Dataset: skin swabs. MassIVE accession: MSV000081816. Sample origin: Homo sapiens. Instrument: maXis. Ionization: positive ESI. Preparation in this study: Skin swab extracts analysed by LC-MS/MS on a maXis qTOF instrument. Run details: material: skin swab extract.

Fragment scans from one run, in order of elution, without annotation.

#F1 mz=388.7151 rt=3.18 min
89.057(88%),
99.002(66%),
144.081(63%),
151.051(94%),
177.117(64%),
195.091(59%),
208.093(63%),
217.116(90%),
228.120(69%),
235.116(66%),
277.090(50%),
279.137(78%),
324.931(53%),
347.345(66%),
351.200(52%),
353.142(58%),
366.906(50%),
369.204(81%),
369.708(59%),
370.168(53%),
380.205(100%),
387.204(66%)

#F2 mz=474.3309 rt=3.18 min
86.095(33%),
103.075(38%),
129.102(42%),
147.097(40%),
177.110(36%),
187.074(47%),
215.135(34%),
228.121(38%),
249.179(40%),
252.082(54%),
269.128(33%),
275.149(32%),
282.186(39%),
344.188(80%),
345.982(53%),
366.713(35%),
457.298(63%),
458.299(36%),
458.320(40%),
472.233(46%),
472.299(33%),
474.328(100%)

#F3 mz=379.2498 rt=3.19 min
89.060(43%),
124.077(34%),
131.067(32%),
133.083(100%),
147.044(33%),
149.055(41%),
177.108(32%),
191.084(41%),
213.145(26%),
216.038(47%),
239.141(34%),
260.207(31%),
268.102(25%),
268.159(29%),
295.119(28%),
295.184(29%),
317.139(29%),
325.126(30%),
326.236(31%),
341.092(36%),
349.233(29%),
362.261(46%)

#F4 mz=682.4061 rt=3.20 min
88.039(3%),
101.041(5%),
121.032(3%),
145.065(5%),
147.045(30%),
147.099(3%),
148.048(4%),
186.087(4%),
189.094(3%),
191.071(9%),
213.084(3%),
235.101(4%),
236.099(3%),
279.124(5%),
629.354(19%),
630.353(20%),
630.414(3%),
670.638(3%),
679.563(3%),
680.081(5%),
680.205(3%),
682.401(100%)

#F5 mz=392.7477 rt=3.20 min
89.058(100%),
107.050(9%),
124.079(9%),
131.071(14%),
133.084(63%),
168.110(9%),
172.084(9%),
177.110(38%),
178.113(11%),
195.118(12%),
199.121(12%),
221.135(16%),
221.270(9%),
223.217(8%),
227.173(19%),
229.142(9%),
243.142(8%),
260.951(9%),
309.188(7%),
354.211(8%),
362.215(11%),
391.184(7%)

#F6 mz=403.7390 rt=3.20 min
89.058(100%),
133.085(82%),
166.088(18%),
177.109(30%),
210.111(10%),
221.135(20%),
228.122(12%),
232.130(24%),
233.068(10%),
254.141(13%),
265.170(12%),
283.177(19%),
287.175(10%),
347.164(10%),
351.198(10%),
373.254(16%),
384.240(29%),
384.731(19%),
393.748(10%),
395.224(36%),
395.730(31%),
396.237(20%)

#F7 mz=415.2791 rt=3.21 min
90.064(63%),
120.079(81%),
133.083(100%),
142.935(54%),
183.116(58%),
190.081(57%),
197.141(71%),
209.959(60%),
219.118(63%),
219.164(41%),
221.125(68%),
239.108(77%),
245.075(64%),
261.975(69%),
280.868(51%),
303.145(61%),
332.227(56%),
377.067(52%),
383.142(92%),
396.195(49%),
406.761(76%),
413.116(54%)

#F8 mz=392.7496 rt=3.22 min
89.055(38%),
130.979(23%),
133.086(100%),
155.095(26%),
177.108(20%),
191.090(16%),
196.123(18%),
204.126(14%),
207.117(14%),
221.135(24%),
223.217(24%),
227.177(19%),
232.126(20%),
287.166(18%),
309.189(19%),
328.122(28%),
361.695(23%),
373.161(15%),
374.200(15%),
384.233(23%),
385.245(16%),
390.249(15%)

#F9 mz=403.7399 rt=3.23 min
103.042(58%),
129.110(83%),
132.070(58%),
133.082(100%),
166.090(66%),
171.065(61%),
177.110(95%),
203.104(51%),
208.098(35%),
276.155(59%),
294.085(38%),
309.197(37%),
347.226(42%),
384.242(67%),
384.741(63%),
394.234(42%),
395.228(90%),
395.725(51%),
397.223(62%)

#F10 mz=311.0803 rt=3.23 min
113.129(11%),
131.084(6%),
147.043(9%),
157.147(3%),
170.050(11%),
170.099(7%),
171.060(8%),
185.131(7%),
218.023(26%),
223.982(3%),
236.040(10%),
292.031(8%),
311.080(100%)

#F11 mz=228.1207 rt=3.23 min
127.073(4%),
147.945(5%),
183.022(11%),
186.936(13%),
228.119(100%)

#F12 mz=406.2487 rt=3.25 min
89.059(16%),
90.061(6%),
111.073(6%),
133.085(100%),
134.086(13%),
155.099(15%),
177.113(44%),
193.051(30%),
199.126(11%),
221.138(19%),
223.152(7%),
239.075(5%),
243.153(5%),
263.143(5%),
309.184(9%),
353.229(5%),
386.128(5%),
387.173(6%),
390.237(5%),
399.739(8%),
404.335(5%),
406.248(31%)

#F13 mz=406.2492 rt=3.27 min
80.055(8%),
89.058(46%),
102.067(6%),
124.082(11%),
130.109(6%),
131.072(8%),
133.083(100%),
134.085(8%),
155.097(12%),
168.111(6%),
177.110(38%),
178.117(9%),
179.118(8%),
193.055(17%),
221.142(17%),
239.143(6%),
243.167(6%),
265.162(6%),
346.805(6%),
370.191(6%),
388.168(7%),
406.250(42%)

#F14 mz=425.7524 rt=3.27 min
89.058(68%),
133.085(100%),
134.090(22%),
144.075(21%),
166.086(22%),
174.069(21%),
177.112(98%),
182.990(21%),
195.125(24%),
219.101(21%),
223.128(30%),
230.156(21%),
254.135(47%),
344.969(23%),
393.753(27%),
406.748(51%),
407.044(21%),
408.254(22%),
415.272(28%),
415.753(26%),
417.242(80%),
417.737(31%)

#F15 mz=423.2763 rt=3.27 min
89.056(38%),
96.078(15%),
121.081(18%),
133.083(100%),
177.109(49%),
178.121(20%),
184.944(16%),
208.136(25%),
213.107(21%),
235.125(16%),
265.163(18%),
267.175(19%),
287.182(19%),
350.678(19%),
355.717(19%),
397.230(16%),
406.242(43%),
406.741(38%),
415.261(44%),
416.235(20%),
417.237(29%),
417.734(18%)

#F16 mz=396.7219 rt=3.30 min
89.056(34%),
130.087(30%),
140.073(44%),
143.102(43%),
146.092(30%),
147.097(34%),
152.054(32%),
155.107(39%),
177.114(45%),
178.106(33%),
188.103(30%),
196.085(31%),
208.091(29%),
210.119(39%),
232.137(100%),
253.074(34%),
269.153(31%),
285.130(39%),
349.178(83%),
359.042(30%),
370.200(83%),
370.712(36%)

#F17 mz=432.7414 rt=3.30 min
103.038(100%),
117.086(35%),
133.083(69%),
170.108(28%),
177.111(41%),
203.080(34%),
226.105(24%),
228.116(98%),
243.144(39%),
254.135(39%),
273.163(23%),
314.039(28%),
327.013(24%),
368.698(37%),
371.126(25%),
377.247(28%),
379.252(22%),
398.167(26%),
424.725(23%),
430.259(25%),
431.192(32%),
431.233(23%)

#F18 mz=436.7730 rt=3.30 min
88.048(12%),
89.059(95%),
104.041(9%),
133.084(100%),
166.089(31%),
177.114(86%),
195.129(9%),
199.134(9%),
219.117(14%),
221.140(71%),
232.128(9%),
254.150(12%),
265.166(20%),
266.172(10%),
283.184(13%),
406.216(10%),
406.750(9%),
428.263(19%),
428.764(22%),
429.252(15%),
434.234(11%),
435.227(14%)

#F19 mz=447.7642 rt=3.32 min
89.058(50%),
102.066(15%),
131.032(15%),
133.085(100%),
134.095(15%),
159.088(16%),
177.109(42%),
193.051(48%),
210.113(30%),
221.135(14%),
237.076(14%),
245.166(18%),
262.129(15%),
276.151(32%),
386.699(15%),
429.269(20%),
431.193(38%),
432.204(20%),
436.764(24%),
439.249(34%),
439.747(14%),
447.762(37%)

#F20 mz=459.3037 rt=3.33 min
89.057(100%),
110.074(75%),
131.068(83%),
133.090(59%),
144.083(97%),
159.068(65%),
175.102(63%),
195.071(77%),
205.129(96%),
221.124(83%),
237.146(69%),
246.070(82%),
283.110(70%),
315.195(62%),
321.177(65%),
327.209(91%),
328.129(97%),
329.128(62%),
401.151(74%),
436.771(61%),
450.795(95%),
457.250(82%)

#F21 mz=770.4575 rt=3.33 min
147.043(23%),
157.139(21%),
177.083(27%),
177.110(21%),
213.115(26%),
221.088(23%),
239.119(24%),
297.165(20%),
361.202(21%),
383.671(29%),
429.841(26%),
539.208(19%),
585.313(22%),
615.045(24%),
696.897(19%),
710.099(24%),
717.413(28%),
766.976(21%),
767.304(30%),
767.567(33%),
767.688(23%),
770.449(100%)

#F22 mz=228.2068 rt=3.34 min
156.122(62%),
158.968(57%),
183.159(100%),
209.029(69%),
210.941(48%),
213.112(43%)

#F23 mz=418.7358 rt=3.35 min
87.044(31%),
133.082(72%),
147.046(100%),
166.087(38%),
184.951(38%),
185.084(24%),
199.126(43%),
210.113(30%),
221.136(30%),
232.133(27%),
235.099(25%),
238.113(29%),
248.115(37%),
262.133(49%),
305.140(27%),
327.184(26%),
352.208(32%),
369.212(33%),
375.182(31%),
389.730(51%),
390.236(27%),
392.217(38%)

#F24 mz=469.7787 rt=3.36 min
89.060(46%),
107.046(12%),
131.087(13%),
133.084(100%),
147.099(16%),
166.087(15%),
177.110(50%),
188.102(20%),
218.100(16%),
232.128(12%),
255.085(18%),
265.123(13%),
265.168(16%),
276.162(33%),
283.189(13%),
309.195(16%),
376.198(14%),
458.788(15%),
459.285(16%),
461.273(40%),
461.767(27%),
462.271(13%)

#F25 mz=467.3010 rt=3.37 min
89.060(63%),
102.065(33%),
133.086(59%),
177.092(27%),
177.111(100%),
209.118(29%),
219.124(25%),
221.141(28%),
239.159(28%),
241.136(25%),
265.165(38%),
317.698(29%),
343.239(29%),
350.099(29%),
386.228(30%),
387.727(27%),
439.152(27%),
450.266(27%),
457.266(28%),
458.785(63%),
459.297(63%),
467.298(40%)

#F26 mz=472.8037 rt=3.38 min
89.057(56%),
103.037(21%),
113.059(16%),
133.084(100%),
143.116(16%),
147.105(25%),
177.112(43%),
178.107(18%),
208.134(16%),
209.121(20%),
219.146(16%),
221.153(15%),
244.156(20%),
268.145(16%),
396.272(17%),
417.247(24%),
448.266(24%),
462.785(21%),
465.778(17%),
469.753(21%),
470.248(19%),
470.287(21%)

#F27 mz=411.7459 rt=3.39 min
87.047(38%),
89.055(28%),
96.040(36%),
101.042(29%),
103.024(28%),
121.013(32%),
131.074(42%),
139.074(36%),
147.046(47%),
155.106(30%),
161.093(30%),
167.052(41%),
191.071(77%),
191.098(32%),
199.118(41%),
211.056(37%),
216.101(37%),
221.143(100%),
233.134(31%),
243.150(42%),
304.156(32%),
392.857(48%)

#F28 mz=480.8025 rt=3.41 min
87.046(12%),
89.059(33%),
103.041(9%),
121.081(9%),
131.066(18%),
133.083(100%),
134.088(16%),
155.101(9%),
166.085(9%),
177.113(55%),
221.139(14%),
243.152(13%),
265.157(13%),
267.185(9%),
313.203(9%),
353.215(15%),
367.203(10%),
395.216(9%),
443.224(10%),
472.283(28%),
477.662(12%),
478.222(25%)

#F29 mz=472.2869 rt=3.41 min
89.058(49%),
101.059(18%),
101.081(15%),
103.039(16%),
103.074(23%),
116.068(13%),
117.088(13%),
133.084(100%),
134.087(16%),
147.099(28%),
177.108(34%),
179.119(12%),
189.109(12%),
193.048(32%),
221.139(26%),
222.138(21%),
241.100(13%),
253.160(13%),
263.141(14%),
309.192(16%),
437.175(16%),
457.057(12%)

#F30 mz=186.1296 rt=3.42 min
75.023(30%),
107.083(24%),
115.055(25%),
127.091(69%),
141.122(27%),
145.101(30%),
145.935(36%),
146.106(26%),
151.122(34%),
156.107(23%),
163.091(20%),
163.116(100%),
182.126(21%),
184.150(22%)

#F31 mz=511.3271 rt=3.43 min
89.058(70%),
103.041(18%),
117.090(44%),
133.086(100%),
175.094(29%),
177.111(92%),
208.146(18%),
221.138(47%),
232.130(25%),
243.141(26%),
298.168(17%),
318.698(17%),
408.230(23%),
432.001(17%),
458.794(29%),
494.310(35%),
494.810(35%),
502.817(67%),
503.318(46%),
505.302(84%),
505.795(41%),
509.257(22%)

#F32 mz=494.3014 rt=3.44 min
89.059(56%),
131.067(15%),
132.087(8%),
133.086(100%),
134.087(10%),
135.086(7%),
155.097(21%),
164.099(8%),
177.112(82%),
193.047(13%),
199.123(13%),
218.085(7%),
219.125(7%),
221.136(20%),
265.166(11%),
281.095(11%),
283.171(14%),
309.189(8%),
355.230(7%),
475.217(10%),
492.230(12%),
494.299(24%)

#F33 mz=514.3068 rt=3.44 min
89.057(37%),
113.064(13%),
121.087(13%),
124.078(27%),
131.069(13%),
133.084(100%),
134.087(31%),
147.097(14%),
175.098(24%),
177.112(68%),
221.139(35%),
254.145(13%),
276.149(17%),
347.176(13%),
379.127(13%),
481.255(14%),
502.811(16%),
503.312(25%),
505.291(50%),
505.792(24%),
511.323(23%),
514.301(21%)

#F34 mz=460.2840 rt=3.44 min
102.067(55%),
116.075(43%),
133.084(100%),
144.073(54%),
147.045(84%),
177.112(33%),
191.072(32%),
206.160(41%),
219.118(29%),
237.093(38%),
265.171(29%),
324.155(65%),
393.228(34%),
405.237(42%),
412.734(50%),
419.229(30%),
427.260(38%),
434.277(50%),
436.227(54%),
436.255(47%),
441.268(36%),
449.177(42%)

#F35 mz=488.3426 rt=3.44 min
89.058(34%),
130.054(19%),
133.083(50%),
173.079(17%),
177.108(23%),
193.046(22%),
199.174(17%),
227.099(20%),
232.124(36%),
233.136(27%),
243.150(20%),
249.163(41%),
286.084(17%),
317.196(19%),
360.190(24%),
425.285(26%),
437.270(29%),
447.200(19%),
471.308(61%),
472.311(17%),
473.740(28%),
488.344(100%)

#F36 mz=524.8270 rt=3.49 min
89.058(67%),
103.040(21%),
103.073(27%),
133.084(65%),
147.061(21%),
177.112(100%),
183.113(26%),
188.103(24%),
199.124(25%),
219.131(22%),
243.152(44%),
252.755(36%),
253.161(23%),
265.168(32%),
292.947(29%),
293.151(22%),
304.172(21%),
406.238(22%),
455.248(21%),
492.359(23%),
505.287(22%),
522.236(24%)

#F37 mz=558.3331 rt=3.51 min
80.053(15%),
89.059(20%),
133.084(100%),
134.087(32%),
166.091(24%),
177.109(39%),
187.138(16%),
191.108(16%),
221.142(31%),
254.146(52%),
298.170(15%),
298.678(18%),
309.200(17%),
351.243(15%),
371.226(20%),
519.264(17%),
546.847(25%),
547.345(15%),
549.309(44%),
549.813(20%),
555.350(27%),
556.370(15%)

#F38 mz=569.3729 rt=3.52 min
89.058(52%),
95.057(59%),
130.103(50%),
144.078(54%),
186.088(60%),
195.117(60%),
220.129(52%),
221.147(50%),
228.126(50%),
229.115(46%),
241.137(50%),
247.122(77%),
259.002(46%),
263.145(45%),
384.234(54%),
407.215(50%),
423.279(63%),
529.545(84%),
558.308(77%),
566.281(100%),
566.317(50%),
567.276(75%)

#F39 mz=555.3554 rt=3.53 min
89.059(85%),
103.035(24%),
103.074(21%),
133.084(100%),
133.104(33%),
134.087(31%),
177.112(42%),
187.103(23%),
199.116(21%),
264.897(24%),
371.220(30%),
489.932(23%),
500.022(24%),
500.051(21%),
527.244(21%),
546.827(33%),
547.311(24%),
547.350(34%),
549.313(56%),
553.354(26%),
553.765(23%),
555.359(71%)

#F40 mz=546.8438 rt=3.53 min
80.051(34%),
87.051(31%),
89.063(37%),
103.037(89%),
116.071(44%),
133.085(68%),
163.094(31%),
177.110(46%),
193.034(60%),
221.132(50%),
227.000(30%),
287.156(39%),
345.098(42%),
375.193(38%),
383.748(31%),
509.281(34%),
527.003(33%),
533.225(66%),
538.341(42%),
544.836(33%),
545.282(35%),
546.844(100%)

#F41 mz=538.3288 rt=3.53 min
88.042(51%),
89.058(51%),
117.087(96%),
133.031(62%),
133.087(100%),
147.097(47%),
175.102(50%),
177.111(68%),
195.116(53%),
199.116(67%),
209.059(59%),
221.139(57%),
234.118(49%),
243.141(63%),
296.046(48%),
326.185(47%),
364.196(50%),
364.230(49%),
377.064(45%),
388.222(72%),
482.266(47%),
492.831(47%)

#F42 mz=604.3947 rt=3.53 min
83.070(12%),
87.042(20%),
129.063(12%),
133.087(21%),
139.086(16%),
143.099(14%),
160.051(13%),
178.116(16%),
217.135(12%),
223.195(14%),
267.178(13%),
279.185(12%),
330.036(15%),
506.103(11%),
509.038(14%),
529.265(11%),
571.826(12%),
587.372(32%),
589.393(15%),
601.901(17%),
602.587(12%),
604.395(100%)

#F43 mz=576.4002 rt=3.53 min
89.057(25%),
100.047(15%),
133.084(100%),
146.088(18%),
177.110(59%),
193.058(16%),
237.076(25%),
265.165(23%),
279.181(16%),
287.178(16%),
295.201(20%),
304.697(14%),
371.228(14%),
393.759(17%),
502.833(17%),
559.377(23%),
560.985(15%),
568.857(49%),
569.858(20%),
571.839(19%),
573.284(19%),
576.396(58%)

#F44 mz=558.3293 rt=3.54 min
89.058(37%),
102.065(11%),
133.085(100%),
133.117(11%),
134.047(8%),
175.096(13%),
177.111(62%),
191.127(11%),
219.160(9%),
221.134(12%),
230.175(9%),
243.152(19%),
325.221(9%),
327.198(15%),
403.236(9%),
485.309(10%),
538.180(8%),
547.425(9%),
555.351(13%),
556.296(12%),
556.325(9%),
558.336(11%)

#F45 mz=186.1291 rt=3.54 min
97.987(11%),
100.957(8%),
133.107(11%),
139.992(15%),
140.067(5%),
163.113(100%),
167.104(10%),
168.096(14%),
169.117(8%),
169.137(8%),
181.121(13%),
186.129(25%)

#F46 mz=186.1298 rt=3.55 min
89.039(7%),
99.061(16%),
102.970(10%),
116.084(10%),
121.068(10%),
128.091(8%),
128.966(9%),
145.104(15%),
146.103(6%),
162.123(8%),
163.113(100%),
163.946(12%),
164.004(5%),
164.114(4%),
168.102(9%),
169.081(3%),
181.126(19%),
186.126(70%)

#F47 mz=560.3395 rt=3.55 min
89.059(100%),
103.036(28%),
133.084(93%),
147.057(17%),
156.108(23%),
173.124(28%),
177.109(51%),
199.127(28%),
205.094(18%),
221.136(60%),
230.137(16%),
234.138(16%),
235.153(28%),
243.152(29%),
255.142(22%),
521.022(17%),
536.308(17%),
547.346(19%),
553.821(19%),
554.105(21%),
556.269(17%),
560.339(17%)

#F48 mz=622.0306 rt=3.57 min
89.060(6%),
133.084(11%),
185.114(6%),
199.139(6%),
210.114(8%),
225.092(6%),
245.931(5%),
248.916(6%),
267.154(7%),
287.945(7%),
290.926(8%),
343.159(6%),
394.112(5%),
488.791(8%),
540.000(16%),
540.286(5%),
558.024(5%),
603.396(19%),
618.638(6%),
620.355(11%),
620.419(31%),
622.030(100%)

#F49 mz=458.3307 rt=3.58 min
89.062(15%),
101.059(28%),
103.072(13%),
117.089(13%),
134.073(13%),
159.116(10%),
161.108(9%),
169.978(15%),
191.132(12%),
195.100(12%),
205.139(14%),
221.141(18%),
294.202(10%),
321.222(21%),
335.242(9%),
339.225(9%),
349.209(10%),
383.266(12%),
441.215(9%),
441.306(100%),
442.299(11%),
456.327(15%)

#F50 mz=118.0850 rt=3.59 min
80.946(11%),
118.083(100%)

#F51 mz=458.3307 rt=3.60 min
101.057(22%),
103.034(20%),
129.104(21%),
148.098(29%),
161.115(73%),
165.083(19%),
175.095(32%),
177.111(18%),
203.132(28%),
205.141(17%),
209.124(20%),
229.031(22%),
241.143(26%),
270.063(22%),
351.974(17%),
371.229(25%),
377.067(22%),
398.808(18%),
423.043(15%),
441.309(100%),
442.297(41%),
456.222(23%)

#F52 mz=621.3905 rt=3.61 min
89.061(20%),
133.084(56%),
134.090(19%),
146.084(21%),
177.112(43%),
193.046(68%),
237.075(40%),
265.167(23%),
267.956(25%),
276.136(18%),
276.153(19%),
291.946(19%),
353.224(31%),
405.756(20%),
540.014(23%),
563.361(22%),
607.304(41%),
612.877(100%),
613.383(41%),
613.774(21%),
615.354(32%),
615.555(23%)

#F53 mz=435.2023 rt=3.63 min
89.058(40%),
117.050(38%),
219.115(58%),
221.142(79%),
228.124(78%),
228.148(33%),
257.103(38%),
280.100(51%),
316.140(34%),
320.149(35%),
325.149(33%),
334.656(100%),
347.118(35%),
369.941(34%),
370.166(63%),
378.659(32%),
381.186(35%),
395.216(41%),
406.183(33%),
431.254(46%),
433.245(58%),
435.201(88%)

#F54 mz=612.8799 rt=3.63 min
86.118(51%),
89.058(43%),
102.056(39%),
114.055(40%),
117.087(54%),
133.085(100%),
134.087(86%),
135.103(42%),
145.089(41%),
147.074(40%),
168.117(44%),
215.106(36%),
223.157(58%),
229.155(65%),
243.150(66%),
296.152(60%),
309.184(45%),
325.184(39%),
371.176(49%),
455.205(67%),
581.344(36%),
610.350(45%)

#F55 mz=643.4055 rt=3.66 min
89.057(37%),
133.087(100%),
136.072(28%),
155.100(37%),
158.090(29%),
210.114(34%),
221.132(61%),
223.055(45%),
232.128(29%),
243.123(30%),
327.201(29%),
345.161(27%),
367.195(27%),
394.193(28%),
413.287(35%),
452.238(37%),
595.907(32%),
605.335(30%),
625.965(27%),
634.888(54%),
641.881(35%),
643.409(72%)

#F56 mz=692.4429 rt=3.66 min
76.038(21%),
133.083(27%),
150.055(29%),
199.140(25%),
207.073(17%),
239.139(19%),
243.139(36%),
300.172(18%),
328.124(17%),
352.191(21%),
420.193(19%),
461.719(19%),
463.162(17%),
495.906(18%),
551.265(18%),
583.385(30%),
615.096(22%),
663.790(21%),
689.371(39%),
690.049(33%),
690.686(20%),
692.445(100%)

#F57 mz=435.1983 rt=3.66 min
89.059(81%),
103.041(17%),
131.067(20%),
133.085(100%),
155.097(18%),
176.098(19%),
177.111(61%),
216.106(23%),
221.135(25%),
228.142(17%),
229.122(20%),
243.145(19%),
265.157(17%),
279.131(16%),
298.097(15%),
309.188(15%),
381.154(14%),
416.199(21%),
419.202(15%),
432.909(19%),
433.235(27%),
435.202(17%)

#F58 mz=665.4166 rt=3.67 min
89.058(51%),
102.072(26%),
133.083(60%),
147.044(24%),
176.096(19%),
177.108(58%),
199.104(20%),
235.154(19%),
237.077(17%),
340.010(17%),
343.154(19%),
351.145(17%),
354.218(17%),
373.195(17%),
397.234(21%),
433.207(17%),
622.030(88%),
650.187(21%),
651.897(20%),
656.908(64%),
657.912(26%),
665.421(100%)

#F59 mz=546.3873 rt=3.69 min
89.055(16%),
101.065(13%),
117.091(20%),
131.096(13%),
133.083(17%),
161.118(13%),
189.110(16%),
191.124(19%),
203.161(17%),
229.107(20%),
340.016(16%),
351.061(16%),
355.197(13%),
395.287(15%),
500.268(19%),
510.319(15%),
522.309(13%),
526.317(14%),
529.356(100%),
530.352(25%),
544.319(14%),
544.368(20%)

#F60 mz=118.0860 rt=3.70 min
93.067(2%),
118.086(100%)

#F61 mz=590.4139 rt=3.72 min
83.046(10%),
145.090(14%),
147.110(10%),
166.086(13%),
175.088(9%),
197.080(12%),
201.131(12%),
205.142(11%),
265.912(12%),
343.200(9%),
351.200(10%),
367.123(13%),
381.215(15%),
414.278(14%),
434.065(10%),
465.098(9%),
492.311(12%),
547.823(11%),
573.386(22%),
578.693(12%),
588.397(16%),
590.408(100%)

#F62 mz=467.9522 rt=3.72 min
89.058(100%),
102.065(40%),
103.042(22%),
113.055(21%),
117.088(15%),
133.086(96%),
134.091(31%),
155.098(21%),
177.089(22%),
177.115(33%),
178.111(27%),
199.123(19%),
200.127(18%),
207.105(17%),
215.135(18%),
234.134(16%),
235.125(18%),
276.148(16%),
338.853(26%),
353.222(17%),
365.192(19%),
466.059(20%)

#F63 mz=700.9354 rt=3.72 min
89.056(40%),
133.083(74%),
157.083(40%),
177.115(41%),
226.114(41%),
309.675(44%),
332.138(50%),
351.219(41%),
379.212(54%),
421.090(50%),
432.284(42%),
468.208(63%),
482.086(51%),
503.078(40%),
600.005(75%),
639.348(47%),
656.318(52%),
662.340(49%),
671.889(44%),
674.447(100%),
699.213(57%),
699.368(83%)
